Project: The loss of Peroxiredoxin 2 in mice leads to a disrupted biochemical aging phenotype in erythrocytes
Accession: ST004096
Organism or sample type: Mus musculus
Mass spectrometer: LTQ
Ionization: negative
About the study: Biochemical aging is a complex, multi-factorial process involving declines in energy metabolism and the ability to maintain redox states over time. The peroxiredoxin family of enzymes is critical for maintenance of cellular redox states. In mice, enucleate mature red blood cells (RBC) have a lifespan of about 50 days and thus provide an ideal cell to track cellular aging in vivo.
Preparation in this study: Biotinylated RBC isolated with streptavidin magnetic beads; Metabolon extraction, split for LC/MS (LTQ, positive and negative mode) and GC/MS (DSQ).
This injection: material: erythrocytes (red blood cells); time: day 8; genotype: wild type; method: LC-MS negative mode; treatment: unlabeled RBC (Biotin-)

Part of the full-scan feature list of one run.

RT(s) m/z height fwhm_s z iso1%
44 717.7 1.8e4 5 - -
44 282.7 1.7e4 2 - -
44 472.7 1.6e4 3 - -
44 161.0 1.9e5 6 1 5
44 334.3 2.6e4 2 - -
46 306.1 2.2e5 3 1 13
46 173.1 3.8e4 4 1 18
46 130.1 2.0e4 3 - -
46 355.1 4.2e4 3 1 18
47 346.1 6.6e4 2 1 13
47 354.3 1.6e4 3 - -
47 207.9 2.0e4 3 1 24
49 311.9 2.9e4 2 - -
50 228.0 2.2e5 3 - -
50 457.1 3.1e4 2 1 21
50 273.8 1.8e4 3 1 31
50 113.1 2.7e4 3 - -
57 263.8 8.5e4 2 1 12
67 151.1 3.8e5 3 1 6
67 196.9 1.7e4 3 1 16
71 455.0 6.5e4 2 1 22
73 135.0 3.8e4 3 - -
77 168.0 7.3e4 2 1 13
78 107.0 1.1e5 109 - -
79 661.9 2.3e5 1 1 22
81 105.2 2.1e4 259 - -
84 218.1 7.5e4 2 1 13
85 133.2 8.4e5 2 1 7
85 178.9 3.2e4 2 1 13
85 194.9 2.4e4 2 - -
91 138.1 4.9e4 2 1 18
104 121.1 7.1e4 15 - -
107 435.0 6.9e4 2 1 25
114 435.0 3.2e4 2 1 27
114 240.1 3.0e4 2 1 18
114 172.2 6.4e5 2 1 9
114 171.4 5.4e4 2 - -
119 106.5 2.1e4 8 - -
129 208.2 1.7e6 2 1 13
129 417.0 2.6e5 2 1 29
129 253.9 7.6e4 2 - -
129 625.8 5.7e4 2 1 31
129 624.8 2.1e4 2 - -
129 207.2 1.3e5 3 - -
129 416.1 4.7e4 3 - -
132 359.2 2.5e4 2 1 16
152 115.2 2.6e4 3 - -
159 123.0 7.8e4 99 - -
171 213.1 6.0e4 2 - -
171 274.8 4.7e4 2 1 5
171 106.5 1.8e4 5 - -
174 198.1 2.5e6 2 1 10
174 200.1 7.9e5 2 1 9
174 396.8 1.6e5 2 1 26
174 398.8 1.1e5 2 1 17
174 243.9 3.1e4 2 1 23
174 243.3 1.8e4 2 - -
174 245.8 1.8e4 2 1 18
174 282.1 1.7e4 4 - -
174 259.7 5.3e4 2 1 21
175 396.2 1.8e4 3 - -
185 226.1 2.2e4 2 - -
188 242.0 4.1e5 2 1 17
188 244.0 4.0e5 2 1 10
188 486.7 3.6e4 2 1 33
188 484.6 2.5e4 2 - -
188 488.7 1.9e4 2 1 25
188 122.4 1.7e4 9 - -
205 106.5 1.7e4 5 - -
217 106.5 2.1e4 13 - -
219 143.1 3.6e4 5 - -
229 281.2 5.3e4 3 1 20
233 106.5 2.0e4 8 - -
236 150.1 2.0e4 8 - -
242 158.3 4.4e6 2 1 8
242 204.1 3.9e4 2 1 19
243 157.4 6.9e5 2 - -
243 314.9 3.0e4 2 - -
243 156.4 5.5e4 2 - -
246 143.2 7.9e4 3 1 16
246 664.3 2.5e4 2 1 38
255 253.1 1.8e4 2 - -
262 512.2 1.0e5 2 1 29
262 228.9 2.4e4 16 1 17
266 122.4 1.7e4 4 - -
267 347.9 5.6e4 2 1 16
273 211.2 2.8e4 3 1 25
273 106.4 2.7e4 39 - -
276 157.2 1.1e5 3 - -
278 405.3 1.9e4 2 1 27
279 293.1 1.7e5 2 1 19
281 243.2 3.3e5 2 1 16
283 305.1 4.2e4 2 1 21
286 145.0 5.4e4 124 - -
287 424.8 8.3e4 2 - -
287 362.9 3.8e4 3 1 17
288 311.1 2.1e4 2 - -
291 313.2 2.7e4 2 - -
295 381.3 3.1e4 3 1 19
295 190.3 6.8e6 2 1 10
